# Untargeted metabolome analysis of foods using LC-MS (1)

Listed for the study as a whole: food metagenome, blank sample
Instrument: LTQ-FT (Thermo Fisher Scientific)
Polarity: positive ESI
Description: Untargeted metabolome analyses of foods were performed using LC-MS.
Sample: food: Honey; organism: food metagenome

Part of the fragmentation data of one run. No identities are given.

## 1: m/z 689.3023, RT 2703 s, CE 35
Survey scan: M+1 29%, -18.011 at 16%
{303.2123, 5} | {341.3683, 9} | {345.2086, 7} | {421.2022, 10} | {470.3668, 4} | {523.4739, 4} | {524.4030, 17} | {525.4601, 7} | {527.2719, 36} | {557.2680, 5} | {611.7949, 4} | {628.9077, 7} | {635.3157, 6} | {652.5237, 9} | {653.1634, 10} | {671.2037, 100} | {677.1272, 17} | {679.7815, 11}.

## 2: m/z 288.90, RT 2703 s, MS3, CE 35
{127.0349, 40} | {162.6522, 25} | {183.2748, 19} | {212.6573, 15} | {222.9651, 100} | {243.3724, 24} | {253.0760, 24} | {271.1286, 79}.

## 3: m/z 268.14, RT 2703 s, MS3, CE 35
{212.0971, 100}.

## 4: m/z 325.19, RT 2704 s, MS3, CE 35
{211.2452, 6} | {223.0461, 26} | {265.0077, 100}.

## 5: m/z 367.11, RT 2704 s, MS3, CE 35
{207.1736, 7} | {223.2091, 25} | {246.9183, 32} | {276.8954, 29} | {349.1535, 100}.

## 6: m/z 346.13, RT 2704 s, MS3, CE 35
{127.1813, 8} | {147.1244, 25} | {166.0185, 9} | {182.9316, 14} | {183.8955, 41} | {200.7625, 23} | {202.0344, 12} | {291.6521, 26} | {292.2742, 10} | {328.1795, 100}.

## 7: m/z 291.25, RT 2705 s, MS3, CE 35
{246.2255, 11} | {252.2790, 32} | {261.2076, 55} | {273.1159, 58} | {282.2250, 100}.

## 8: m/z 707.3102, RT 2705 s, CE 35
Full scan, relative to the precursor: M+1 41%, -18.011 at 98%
{229.1964, 20} | {309.2630, 40} | {417.1755, 34} | {444.4189, 30} | {515.3672, 20} | {545.2805, 63} | {589.4887, 12} | {602.5395, 40} | {624.9995, 22} | {631.0021, 100} | {653.3749, 39} | {663.6285, 27} | {671.5550, 86} | {683.3888, 67} | {687.0140, 28} | {687.7958, 22} | {689.3209, 80} | {690.3557, 15}.

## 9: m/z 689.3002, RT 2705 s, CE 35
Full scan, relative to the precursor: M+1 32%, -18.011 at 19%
{220.1092, 8} | {308.8120, 22} | {357.2292, 11} | {453.2444, 18} | {482.3928, 15} | {489.0430, 11} | {526.4136, 27} | {541.3503, 3} | {542.6230, 11} | {543.5262, 12} | {563.6183, 5} | {587.5278, 19} | {605.4630, 35} | {635.6498, 11} | {643.2960, 6} | {648.0182, 4} | {659.4822, 16} | {671.2053, 100}.

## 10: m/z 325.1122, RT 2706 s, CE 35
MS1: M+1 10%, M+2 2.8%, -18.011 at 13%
{127.0840, 4} | {144.9132, 3} | {162.9768, 9} | {216.9673, 2} | {229.1028, 3} | {246.9689, 2} | {252.8629, 6} | {258.1469, 4} | {258.7805, 13} | {268.1782, 100} | {269.2307, 57} | {271.0569, 21} | {279.2560, 5} | {288.3249, 20} | {288.9469, 78} | {297.1595, 2} | {307.0808, 14} | {308.2357, 3}.

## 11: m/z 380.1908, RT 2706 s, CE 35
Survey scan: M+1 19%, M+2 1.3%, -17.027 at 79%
{201.0033, 3} | {291.3062, 30} | {309.7652, 20} | {344.8153, 13} | {346.0972, 100} | {364.2031, 25}.

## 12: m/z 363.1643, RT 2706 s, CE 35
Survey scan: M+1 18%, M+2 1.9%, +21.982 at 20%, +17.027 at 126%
{93.0103, 11} | {292.1663, 10} | {297.2342, 10} | {310.1538, 30} | {311.0901, 9} | {328.2624, 21} | {329.0331, 11} | {345.8554, 100}.
